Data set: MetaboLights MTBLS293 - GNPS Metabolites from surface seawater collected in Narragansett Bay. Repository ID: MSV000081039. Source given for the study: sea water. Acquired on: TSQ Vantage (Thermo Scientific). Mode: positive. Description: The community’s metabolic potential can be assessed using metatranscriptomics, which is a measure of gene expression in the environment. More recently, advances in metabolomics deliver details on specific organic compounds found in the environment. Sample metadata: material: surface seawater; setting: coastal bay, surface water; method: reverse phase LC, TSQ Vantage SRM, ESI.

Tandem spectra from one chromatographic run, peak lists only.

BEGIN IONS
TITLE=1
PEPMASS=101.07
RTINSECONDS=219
57.934 3
59.964 100
74.078 8
80.017 10
82.947 40
END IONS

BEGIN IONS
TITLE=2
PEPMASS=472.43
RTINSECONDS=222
245.285 15
308.364 27
358.083 3
375.140 31
383.114 22
387.398 49
397.026 10
403.677 52
413.020 41
426.984 100
430.817 85
434.250 3
437.303 59
447.196 22
453.891 30
454.450 50
455.139 53
END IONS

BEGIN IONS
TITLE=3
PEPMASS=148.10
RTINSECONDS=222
58.000 4
86.055 7
88.122 17
102.085 39
104.033 16
107.079 15
115.005 18
120.028 37
120.995 28
129.934 100
130.977 36
END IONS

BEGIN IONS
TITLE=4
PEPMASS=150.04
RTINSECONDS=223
88.007 6
96.932 4
103.918 2
105.975 43
108.851 3
110.048 2
121.875 10
131.889 100
133.038 60
141.037 2
END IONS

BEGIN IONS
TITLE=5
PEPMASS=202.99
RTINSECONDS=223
87.120 4
104.858 3
116.035 18
121.021 6
124.954 4
129.060 11
131.024 11
132.834 8
136.914 3
140.878 5
142.118 7
142.895 9
147.001 30
150.188 8
156.205 6
157.057 13
157.940 3
159.128 15
161.177 23
162.068 32
167.075 31
171.115 6
175.119 28
180.131 3
185.012 100
186.102 21
188.158 13
189.231 15
END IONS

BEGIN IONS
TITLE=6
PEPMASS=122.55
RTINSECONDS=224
78.941 10
79.972 9
80.981 60
88.034 35
89.949 44
93.043 8
93.978 53
94.885 62
95.932 35
103.970 81
104.994 100
106.041 10
113.013 24
END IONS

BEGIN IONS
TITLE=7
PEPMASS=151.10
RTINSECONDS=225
82.938 1
86.999 2
88.890 100
93.040 1
95.005 2
106.908 15
108.952 2
109.907 25
123.046 5
124.031 2
132.986 65
133.920 4
139.111 3
END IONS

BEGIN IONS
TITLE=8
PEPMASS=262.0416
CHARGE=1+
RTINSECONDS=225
116.945 4
120.033 3
135.167 2
139.122 4
163.160 7
164.000 1
197.202 5
201.259 7
202.039 22
215.098 9
216.130 5
217.020 36
219.159 14
219.999 39
220.811 100
223.952 4
225.827 13
228.235 24
232.029 5
233.194 4
234.116 15
238.833 1
243.181 14
243.942 31
244.776 51
247.277 4
END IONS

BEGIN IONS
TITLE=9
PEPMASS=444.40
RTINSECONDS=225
184.944 6
217.036 4
225.950 17
245.039 17
258.145 12
298.206 22
307.721 4
327.041 5
335.343 9
363.234 12
383.778 24
385.073 11
402.941 11
425.958 39
427.075 100
435.187 17
END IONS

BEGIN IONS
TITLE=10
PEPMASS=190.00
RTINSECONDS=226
69.078 3
94.955 1
99.131 2
101.959 1
102.876 4
115.944 2
129.090 6
130.943 2
131.869 4
133.040 1
143.900 40
144.891 9
145.887 2
148.111 12
148.932 100
154.030 3
154.978 4
158.117 1
161.133 5
162.201 2
166.897 10
169.137 29
170.888 6
172.137 42
173.014 53
178.119 1
END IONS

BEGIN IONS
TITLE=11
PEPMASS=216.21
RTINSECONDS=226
101.868 2
128.111 2
141.939 2
160.082 16
170.015 26
171.115 58
172.204 2
173.123 4
174.884 100
175.872 2
188.223 2
195.248 7
197.940 52
199.145 42
END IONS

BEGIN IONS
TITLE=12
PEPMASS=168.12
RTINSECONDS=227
109.846 1
111.034 6
111.963 11
120.139 2
122.071 1
123.978 2
125.070 1
125.935 26
126.912 33
132.939 2
141.102 4
149.947 57
151.022 100
END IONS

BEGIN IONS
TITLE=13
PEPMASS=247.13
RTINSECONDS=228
131.953 6
170.038 3
183.078 8
186.965 4
201.030 55
206.084 1
210.878 15
212.120 13
217.099 1
229.028 100
230.069 8
END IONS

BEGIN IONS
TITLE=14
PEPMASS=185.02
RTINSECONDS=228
83.059 2
98.113 1
101.040 1
102.093 2
109.993 1
111.006 1
113.017 3
118.914 1
121.155 2
124.071 4
125.142 3
126.066 1
126.951 3
138.964 2
139.962 4
140.913 38
143.063 10
143.900 100
148.927 9
155.117 3
157.066 2
161.966 3
163.976 2
166.996 57
169.964 1
END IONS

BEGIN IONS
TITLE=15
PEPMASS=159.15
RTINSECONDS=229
60.976 15
71.919 15
82.945 1
87.991 3
88.941 1
90.872 4
97.920 36
98.963 6
99.992 2
101.899 7
102.959 11
106.982 16
111.048 2
112.974 10
114.065 67
114.883 16
116.024 6
116.909 33
117.894 68
126.873 2
130.999 10
131.911 3
139.061 9
140.987 100
141.952 10
148.052 5
151.064 6
END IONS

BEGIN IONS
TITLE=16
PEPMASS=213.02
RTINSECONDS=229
81.059 2
88.073 14
93.926 2
109.035 3
113.067 2
119.034 2
124.987 3
126.947 6
130.976 3
148.964 6
155.003 8
155.908 2
159.163 1
160.923 3
163.117 9
166.807 100
169.136 6
170.077 10
171.149 2
171.934 21
177.160 18
181.108 3
184.143 4
185.090 2
191.910 5
194.058 6
195.120 42
196.051 15
END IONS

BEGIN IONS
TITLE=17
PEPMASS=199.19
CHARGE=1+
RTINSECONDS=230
67.012 2
68.971 5
80.923 3
81.999 4
83.114 5
84.039 7
86.094 5
93.027 2
94.022 4
95.091 3
96.021 5
97.071 7
97.962 10
99.943 4
107.019 3
111.120 8
113.947 2
115.016 3
121.039 2
122.087 5
125.929 2
128.888 2
148.945 3
157.089 4
157.896 86
163.124 5
181.050 24
199.194 100
END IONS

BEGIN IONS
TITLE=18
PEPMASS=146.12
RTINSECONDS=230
75.050 2
84.871 3
86.044 57
86.932 11
98.996 6
100.065 42
102.035 2
103.053 17
104.088 6
104.927 3
110.867 3
115.112 4
116.034 7
117.890 26
119.031 4
124.909 42
128.051 100
128.992 73
130.045 2
END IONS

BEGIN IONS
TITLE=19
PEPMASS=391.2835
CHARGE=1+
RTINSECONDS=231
113.083 3
149.037 57
150.078 100
151.034 39
167.143 38
167.970 31
169.021 20
179.192 5
261.780 10
263.214 5
279.944 24
281.016 18
286.083 2
303.229 12
315.145 15
346.984 31
354.333 2
354.901 26
356.755 7
365.916 14
372.430 11
375.343 11
END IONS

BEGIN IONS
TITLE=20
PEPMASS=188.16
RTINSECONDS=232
59.021 2
87.976 11
101.104 2
106.052 1
113.957 4
115.000 3
125.859 8
129.960 2
132.142 2
133.868 2
137.002 3
139.969 1
141.942 82
142.837 3
144.061 19
145.122 2
145.872 9
146.940 17
147.979 4
152.078 9
156.144 19
157.121 1
160.041 5
160.952 4
170.051 100
171.086 50
END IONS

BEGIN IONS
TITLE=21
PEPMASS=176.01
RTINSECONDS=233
87.870 1
89.030 8
108.959 2
115.119 3
116.049 3
117.990 14
119.858 6
129.953 17
130.992 3
133.011 4
133.885 13
135.082 19
140.062 3
141.039 2
146.115 2
148.112 3
149.155 2
157.001 2
157.955 100
158.941 26
164.127 10
167.110 9
END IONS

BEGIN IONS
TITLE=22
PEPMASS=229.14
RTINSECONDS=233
69.896 24
83.090 3
100.944 2
109.014 2
115.953 23
128.953 26
131.996 1
140.978 4
146.976 26
150.982 3
155.194 2
169.176 1
173.115 2
179.058 1
183.023 13
185.888 3
187.034 4
187.929 10
193.085 9
196.919 2
211.068 100
212.165 3
END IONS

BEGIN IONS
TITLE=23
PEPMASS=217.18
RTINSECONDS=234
73.013 11
83.053 5
84.987 4
90.065 6
98.998 5
110.928 6
111.887 2
115.118 2
119.000 1
127.039 48
128.870 2
132.940 2
145.030 17
147.053 12
149.118 2
154.881 45
158.916 16
161.022 16
171.192 8
173.012 45
174.968 10
175.993 42
185.153 8
189.036 4
198.979 100
199.950 9
END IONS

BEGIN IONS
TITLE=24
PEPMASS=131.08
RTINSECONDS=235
60.040 1
69.969 2
71.959 1
74.027 8
83.881 2
84.959 81
85.934 10
86.925 17
88.077 4
89.947 84
97.942 3
101.030 11
103.075 1
109.930 10
112.965 67
113.948 100
119.133 11
END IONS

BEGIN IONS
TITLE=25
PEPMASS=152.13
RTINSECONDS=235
70.079 4
88.929 10
90.003 8
91.074 21
96.040 12
97.112 4
106.940 10
108.892 23
110.062 11
111.106 62
111.956 19
124.156 18
124.914 40
129.058 5
130.929 23
133.910 100
135.105 63
END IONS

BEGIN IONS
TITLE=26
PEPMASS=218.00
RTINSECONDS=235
69.051 2
74.951 3
87.914 8
115.091 3
126.159 2
130.013 7
147.017 7
148.194 4
155.160 37
155.837 2
158.038 2
161.954 5
171.055 2
171.963 14
173.071 29
174.977 7
176.057 5
176.904 100
182.080 6
182.972 4
185.874 3
187.032 3
189.919 7
199.218 27
199.954 39
200.971 40
202.143 6
203.213 2
END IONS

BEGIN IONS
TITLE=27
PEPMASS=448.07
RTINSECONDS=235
193.000 3
258.982 22
287.863 13
300.995 18
329.273 12
345.877 17
353.078 33
359.198 23
382.377 16
385.167 3
391.124 22
400.131 51
410.220 59
411.367 10
413.124 83
429.138 93
430.184 100
431.047 34
END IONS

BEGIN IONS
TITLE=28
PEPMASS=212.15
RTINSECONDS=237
108.906 2
112.913 2
139.006 2
150.018 2
167.187 5
168.103 4
169.115 4
169.997 7
171.046 20
172.988 1
173.930 1
176.018 1
179.097 2
181.156 1
184.037 1
184.807 3
193.946 21
195.072 100
196.178 2
203.178 5
END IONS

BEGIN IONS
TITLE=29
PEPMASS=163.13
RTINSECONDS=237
73.011 14
88.863 6
91.087 44
97.030 3
101.010 2
101.957 1
104.924 4
107.037 29
117.090 9
119.149 2
120.090 2
120.958 100
122.033 22
123.035 2
129.960 1
134.958 13
136.135 5
139.049 3
139.817 2
143.034 2
145.087 19
145.838 3
END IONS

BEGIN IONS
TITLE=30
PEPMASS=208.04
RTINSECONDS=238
97.977 3
109.910 4
123.906 3
133.031 1
134.862 2
148.998 13
149.893 1
152.072 4
161.845 5
163.908 5
165.183 5
165.963 18
166.903 100
172.874 1
177.062 7
177.927 3
180.201 2
181.091 6
183.867 2
184.919 29
188.950 2
190.108 25
191.099 14
END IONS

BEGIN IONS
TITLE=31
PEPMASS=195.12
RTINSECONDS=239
88.871 91
106.967 9
132.957 100
135.093 2
136.926 1
137.909 9
148.894 1
150.987 22
153.087 3
153.867 58
162.865 2
164.170 2
167.059 4
177.041 48
178.054 3
END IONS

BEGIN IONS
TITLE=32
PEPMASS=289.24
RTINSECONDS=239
89.119 5
127.039 4
144.985 9
155.805 4
167.083 1
174.965 5
176.967 5
183.147 21
194.872 54
196.957 3
200.922 10
207.089 10
215.028 4
221.034 4
229.056 17
231.156 8
235.084 10
239.116 12
242.881 27
247.133 3
247.861 100
265.734 14
271.041 97
273.092 10
END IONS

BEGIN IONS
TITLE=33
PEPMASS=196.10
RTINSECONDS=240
81.010 9
88.922 89
89.897 44
93.078 7
94.984 10
105.072 4
107.135 7
108.101 7
118.939 6
124.083 4
132.918 69
134.063 59
136.069 7
137.057 5
138.172 8
139.948 4
149.912 17
150.919 36
152.031 27
152.925 5
154.018 6
154.877 73
160.990 60
167.954 20
175.132 7
177.105 26
178.026 100
178.932 38
END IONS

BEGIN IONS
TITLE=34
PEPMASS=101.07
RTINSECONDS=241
54.976 15
55.966 3
67.944 2
72.017 17
72.933 18
74.022 28
82.944 100
83.960 59
END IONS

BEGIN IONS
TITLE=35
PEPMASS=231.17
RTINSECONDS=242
71.909 17
85.974 100
106.895 1
118.128 7
132.043 6
137.097 1
152.182 1
156.816 2
158.988 1
185.068 40
186.992 3
188.861 2
189.904 5
195.039 4
203.087 6
213.002 30
214.134 2
END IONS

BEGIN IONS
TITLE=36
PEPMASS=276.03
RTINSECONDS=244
115.955 11
146.816 19
170.973 24
172.794 10
181.037 10
184.010 28
187.016 23
197.171 32
201.120 10
201.871 12
214.905 16
215.901 23
220.146 20
231.126 52
232.127 6
234.029 42
234.894 100
240.065 18
248.167 3
249.203 40
END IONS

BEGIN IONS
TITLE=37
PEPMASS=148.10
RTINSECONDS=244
60.000 1
62.036 5
74.917 1
86.862 9
102.070 23
104.044 9
105.021 18
106.966 3
112.088 13
120.000 1
120.957 6
130.003 100
131.171 7
END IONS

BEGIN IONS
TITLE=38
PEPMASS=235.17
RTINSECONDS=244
86.110 2
87.983 1
101.022 3
118.990 1
121.927 2
122.942 3
147.141 1
162.796 2
164.907 4
167.135 2
179.031 100
185.178 1
189.134 13
193.021 14
193.857 88
199.063 2
203.114 3
207.127 10
210.799 3
211.914 18
217.078 14
218.240 8
END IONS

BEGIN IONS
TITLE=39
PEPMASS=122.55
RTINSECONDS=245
60.017 11
75.927 15
78.942 7
89.948 8
94.000 4
94.914 36
103.853 100
105.067 44
END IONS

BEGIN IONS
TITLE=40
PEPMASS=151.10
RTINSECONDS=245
62.947 5
88.920 100
94.943 2
105.015 1
106.897 16
108.921 3
109.855 43
110.863 2
122.144 2
123.115 3
127.914 3
129.964 26
132.956 60
133.990 5
END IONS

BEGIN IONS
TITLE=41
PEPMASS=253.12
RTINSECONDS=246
137.094 2
147.054 1
166.001 100
191.003 1
192.984 1
197.091 13
207.118 43
210.068 2
212.097 3
216.951 5
226.171 1
234.998 67
235.896 4
253.123 2
END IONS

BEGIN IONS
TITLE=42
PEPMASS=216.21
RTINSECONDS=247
99.029 4
110.091 6
111.120 2
114.869 3
116.031 15
134.125 3
134.977 3
142.112 6
148.112 6
153.865 4
155.137 21
156.167 2
157.949 3
159.836 23
168.167 1
170.027 40
171.176 36
172.030 3
173.878 8
174.894 100
176.049 4
183.846 20
187.957 3
189.045 18
195.075 5
196.116 4
197.971 53
198.957 17
END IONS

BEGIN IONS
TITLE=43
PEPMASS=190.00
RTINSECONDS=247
57.083 3
58.068 7
69.946 3
95.972 2
97.061 6
99.981 8
104.879 2
113.906 11
118.958 2
120.036 5
129.026 6
129.920 9
133.103 7
133.936 10
144.056 34
144.882 25
146.017 7
147.134 8
148.068 5
148.949 100
153.829 3
154.830 10
161.136 11
162.170 4
166.911 21
172.051 82
172.928 87
174.848 6
END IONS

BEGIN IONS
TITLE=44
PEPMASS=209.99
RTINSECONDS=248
64.035 2
79.984 5
95.926 5
119.948 4
121.035 2
123.965 4
126.045 2
128.098 10
133.042 2
134.017 9
139.952 3
148.945 22
150.051 2
152.004 9
154.196 44
164.045 2
166.010 7
168.860 100
174.090 5
175.045 3
182.993 33
185.142 6
187.192 3
191.128 5
192.174 40
193.045 47
194.086 51
195.239 4
END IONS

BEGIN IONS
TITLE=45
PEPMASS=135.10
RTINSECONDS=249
58.934 11
62.951 15
86.875 7
89.037 43
90.935 12
99.030 2
100.938 8
106.882 59
117.064 100
119.901 4
126.104 20
END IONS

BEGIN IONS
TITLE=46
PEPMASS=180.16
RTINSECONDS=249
71.915 8
87.862 10
89.027 5
89.868 64
91.932 13
108.136 5
109.112 12
120.080 8
121.877 5
124.117 9
133.896 11
135.083 3
137.109 70
138.041 36
138.991 57
139.872 4
141.979 14
143.949 7
146.121 14
150.033 26
151.063 13
152.014 57
161.969 100
163.133 71
END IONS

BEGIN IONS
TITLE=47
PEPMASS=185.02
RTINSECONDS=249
59.009 2
83.114 2
85.013 3
94.940 3
98.084 1
100.093 4
107.037 2
110.896 2
113.141 4
121.037 2
122.112 1
128.999 1
133.113 3
140.061 2
140.994 43
142.874 4
143.870 100
149.160 14
155.132 3
164.185 4
167.153 59
168.074 22
END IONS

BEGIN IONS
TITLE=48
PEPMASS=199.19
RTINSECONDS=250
69.962 7
71.930 7
78.971 3
80.964 5
82.996 14
84.004 9
84.961 4
92.968 8
93.980 4
94.864 7
96.948 11
98.040 7
101.114 3
107.123 6
107.993 6
109.844 3
111.052 10
115.077 3
116.881 3
135.015 3
140.059 3
154.982 3
156.101 4
157.134 5
157.861 100
163.205 5
181.002 32
181.925 4
END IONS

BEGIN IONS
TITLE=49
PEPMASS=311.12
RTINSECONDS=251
135.953 5
141.033 2
165.040 23
173.220 2
182.024 100
182.930 2
198.165 7
255.163 1
265.920 1
269.933 1
274.899 12
293.198 4
294.081 9
302.005 1
END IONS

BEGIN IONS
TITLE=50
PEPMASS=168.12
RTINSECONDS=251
56.002 1
58.994 1
69.004 1
85.924 2
97.063 3
107.920 2
109.969 2
110.908 6
111.976 20
119.980 1
123.150 2
123.995 1
125.137 2
125.911 29
126.981 50
132.938 2
134.991 2
140.071 2
141.008 7
149.875 100
151.064 71
153.107 4
156.202 1
END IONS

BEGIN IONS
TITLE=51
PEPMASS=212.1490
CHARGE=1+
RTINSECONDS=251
80.991 4
84.933 2
87.981 9
94.003 5
95.006 2
105.102 2
107.080 10
110.072 2
119.864 2
130.100 3
131.005 3
137.049 3
139.041 4
139.957 1
152.048 4
156.137 3
157.055 6
162.978 5
166.806 100
168.983 5
172.062 11
174.870 2
177.016 16
180.072 2
180.871 3
185.097 3
195.145 52
196.016 41
END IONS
